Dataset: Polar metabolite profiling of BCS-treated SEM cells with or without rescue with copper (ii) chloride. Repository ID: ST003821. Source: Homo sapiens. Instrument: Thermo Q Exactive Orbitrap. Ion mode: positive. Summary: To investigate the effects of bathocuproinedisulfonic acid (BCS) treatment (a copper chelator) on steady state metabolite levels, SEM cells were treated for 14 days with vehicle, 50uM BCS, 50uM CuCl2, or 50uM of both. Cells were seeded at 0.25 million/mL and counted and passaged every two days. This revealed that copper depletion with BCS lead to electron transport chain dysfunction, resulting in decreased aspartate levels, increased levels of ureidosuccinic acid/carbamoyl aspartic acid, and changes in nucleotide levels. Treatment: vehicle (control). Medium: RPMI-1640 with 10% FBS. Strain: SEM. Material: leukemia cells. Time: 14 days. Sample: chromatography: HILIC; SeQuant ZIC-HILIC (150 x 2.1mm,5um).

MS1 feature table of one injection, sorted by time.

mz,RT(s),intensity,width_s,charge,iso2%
193.134,967,8.8e4,170,-,-
253.180,967,6.9e4,486,-,-
198.112,969,8.8e4,127,-,-
277.179,969,6.5e4,109,-,-
183.102,970,1.0e5,504,-,-
173.117,972,7.9e4,233,-,-
169.134,972,7.5e4,196,-,-
234.149,973,8.7e4,407,-,-
174.112,973,7.6e4,483,-,-
252.159,975,7.7e4,374,-,-
198.124,976,7.6e4,132,-,-
157.086,976,5.9e4,251,-,-
189.123,978,6.2e4,151,-,-
261.121,980,6.5e4,176,-,-
172.133,984,5.3e5,423,-,-
194.085,984,1.2e5,115,-,-
170.118,987,1.1e5,224,-,-
202.144,990,5.6e4,432,-,-
280.983,1006,6.3e4,199,-,-
257.968,1009,1.3e5,166,-,-
444.378,1012,6.0e4,77,-,-
311.944,1024,1.9e5,153,-,-
335.944,1026,6.7e4,175,-,-
270.148,1032,2.1e5,62,-,-
251.978,1032,5.4e4,140,-,-
367.092,1032,5.4e4,49,-,-
441.269,1033,5.5e4,74,-,-
233.967,1035,1.8e5,141,-,-
449.336,1039,7.7e4,94,-,-
256.984,1043,7.3e4,160,-,-
334.960,1044,6.2e4,186,-,-
274.994,1047,1.4e5,137,-,-
352.920,1047,1.2e5,157,-,-
393.945,1050,6.0e4,140,-,-
129.091,1052,5.8e4,222,-,-
346.981,1055,9.5e4,137,-,-
198.001,1058,2.5e5,143,-,-
375.936,1058,1.6e5,183,-,-
378.899,1059,1.2e5,163,-,-
75.055,1064,6.7e4,492,-,-
351.936,1066,2.3e5,158,1,-
274.944,1067,1.7e5,95,-,-
244.932,1069,6.5e4,246,-,-
197.017,1070,1.5e5,134,-,-
452.880,1070,1.4e5,129,-,-
297.959,1072,1.2e5,126,-,-
440.942,1072,5.7e4,28,-,-
120.024,1073,1.1e5,112,-,-
315.969,1075,6.6e4,83,-,-
135.076,1076,1.1e5,29,-,-
418.892,1076,6.7e4,55,-,-
174.001,1079,1.3e5,105,-,-
374.902,1081,3.9e5,68,-,-
438.840,1081,1.2e5,42,-,-
161.050,1083,1.7e5,123,-,-
273.960,1083,1.1e5,82,-,-
143.040,1086,4.0e5,135,-,-
119.040,1086,1.3e5,92,-,-
375.902,1086,6.2e4,60,-,-
140.959,1086,5.5e4,246,-,-
296.925,1087,2.4e5,32,-,-
422.864,1087,8.3e4,32,-,-
120.972,1087,5.5e4,54,-,-
362.897,1089,1.2e5,11,-,-
400.855,1089,9.5e4,11,-,-
202.934,1089,6.8e4,14,-,-
444.845,1089,6.5e4,6,-,-
218.949,1090,1.5e5,18,-,-
308.885,1090,1.4e5,20,-,-
292.908,1090,1.2e5,9,-,-
356.855,1090,7.7e4,15,-,-
300.896,1090,7.3e4,11,-,-
322.878,1090,6.1e4,6,-,-
374.856,1092,9.8e4,11,-,-
414.848,1092,7.5e4,11,-,-
398.870,1092,6.0e4,6,-,-
546.794,1093,5.6e4,6,-,-
195.088,1096,9.5e4,294,-,-
158.165,1098,4.3e5,50,-,-
452.321,1099,1.2e5,508,-,-
328.010,1099,1.1e5,59,-,-
127.075,1099,8.8e4,252,-,-
112.112,1099,6.8e4,7,-,-
115.075,1101,1.3e5,12,-,-
249.185,1101,1.3e5,513,-,-
219.174,1102,1.4e5,298,-,-
141.091,1104,1.6e5,301,-,-
73.065,1104,1.1e5,16,-,-
168.938,1105,2.8e5,9,-,-
700.760,1105,2.5e5,23,-,-
676.777,1105,1.2e5,15,-,-
169.949,1107,5.9e5,25,-,-
128.944,1107,4.5e5,23,-,-
128.973,1107,2.7e5,15,-,-
372.906,1107,2.2e5,22,-,-
425.286,1107,1.9e5,16,-,-
298.921,1107,1.9e5,22,-,-
273.167,1107,1.7e5,16,-,-
428.020,1107,1.6e5,200,-,-
72.081,1107,1.1e5,104,-,-
128.946,1108,7.3e5,26,-,-
594.801,1108,5.7e5,20,-,-
979.760,1108,4.0e5,20,-,-
615.809,1108,3.8e5,20,-,-
128.942,1108,3.7e5,25,-,-
644.335,1108,3.7e5,15,-,-
699.790,1108,3.1e5,23,-,-
773.750,1108,2.9e5,4,-,-
848.711,1108,2.9e5,20,-,-
812.298,1108,2.8e5,20,-,-
823.290,1108,2.7e5,22,2,-
84.963,1108,2.6e5,10,-,-
700.791,1108,2.3e5,13,-,-
500.329,1108,2.0e5,9,-,-
128.914,1108,1.9e5,28,-,-
960.252,1108,1.9e5,23,-,-
106.971,1108,1.9e5,23,-,-
169.980,1108,1.9e5,25,-,-
857.732,1108,1.7e5,13,-,-
75.200,1108,1.7e5,20,-,-
70.315,1108,1.6e5,10,-,-
79.021,1108,1.6e5,97,-,-
802.811,1108,1.5e5,13,-,-
292.876,1108,1.1e5,13,-,-
813.769,1110,6.5e5,20,-,-
625.783,1110,6.2e5,18,-,-
926.781,1110,5.0e5,16,-,-
751.766,1110,4.7e5,18,-,-
157.083,1110,4.6e5,28,-,-
824.761,1110,4.0e5,18,-,-
870.695,1110,3.8e5,16,-,-
865.278,1110,3.6e5,15,-,-
862.803,1110,3.3e5,19,-,-
168.953,1110,3.2e5,26,-,-
705.833,1110,2.9e5,13,-,-
484.842,1110,2.8e5,25,-,-
660.775,1110,2.6e5,20,-,-
320.903,1110,2.6e5,22,-,-
378.877,1110,2.4e5,34,-,-
976.660,1110,2.4e5,25,-,-
128.940,1110,2.4e5,23,-,-
128.992,1110,2.4e5,20,-,-
896.281,1110,2.3e5,20,-,-
438.878,1110,2.2e5,18,-,-
441.296,1110,1.9e5,26,-,-
678.779,1110,1.9e5,7,-,-
981.733,1110,1.8e5,13,-,-
70.753,1110,1.8e5,19,-,-
82.089,1110,1.8e5,9,-,-
358.880,1110,1.7e5,31,-,-
467.342,1110,1.6e5,15,-,-
268.893,1110,1.6e5,37,-,-
79.646,1110,1.6e5,16,-,-
803.280,1110,1.4e5,15,-,-
842.794,1111,6.9e5,19,-,-
950.731,1111,6.6e5,19,-,-
937.774,1111,6.4e5,19,-,-
583.808,1111,6.4e5,13,-,-
729.789,1111,6.2e5,19,-,-
677.807,1111,6.0e5,19,1,-
487.867,1111,5.6e5,18,1,-
709.778,1111,4.6e5,22,-,-
442.899,1111,4.2e5,7,-,-
854.286,1111,3.9e5,20,-,-
686.324,1111,3.4e5,18,2,-
728.317,1111,3.3e5,16,2,-
286.928,1111,3.2e5,38,-,-
292.920,1111,3.2e5,23,-,-
711.750,1111,3.1e5,19,-,-
678.763,1111,3.0e5,20,-,-
708.307,1111,2.9e5,16,-,-
946.785,1111,2.8e5,19,-,-
186.956,1111,2.7e5,18,-,-
213.146,1111,2.5e5,23,-,-
528.887,1111,2.5e5,15,-,-
104.008,1111,2.5e5,25,-,-
418.870,1111,2.4e5,28,-,-
266.944,1111,2.4e5,20,-,-
717.325,1111,2.2e5,22,-,-
302.904,1111,2.1e5,23,-,-
604.319,1111,1.9e5,18,-,-
77.642,1111,1.7e5,10,-,-
374.856,1111,1.6e5,19,-,-
542.822,1111,1.5e5,13,-,-
378.904,1111,1.4e5,29,-,-
91.420,1111,1.3e5,19,-,-
95.060,1111,1.3e5,50,-,-
86.974,1111,1.0e5,13,-,-
185.115,1111,9.0e4,20,-,-
645.807,1112,7.2e5,22,-,-
413.858,1112,6.7e5,19,-,-
771.777,1112,6.4e5,16,-,-
590.854,1112,6.2e5,16,-,-
932.700,1112,5.1e5,18,-,-
625.799,1112,4.9e5,12,-,-
855.758,1112,4.6e5,15,-,-
82.026,1112,4.4e5,22,-,-
897.751,1112,4.3e5,19,-,-
129.668,1112,3.8e5,19,-,-
970.740,1112,3.6e5,10,-,-
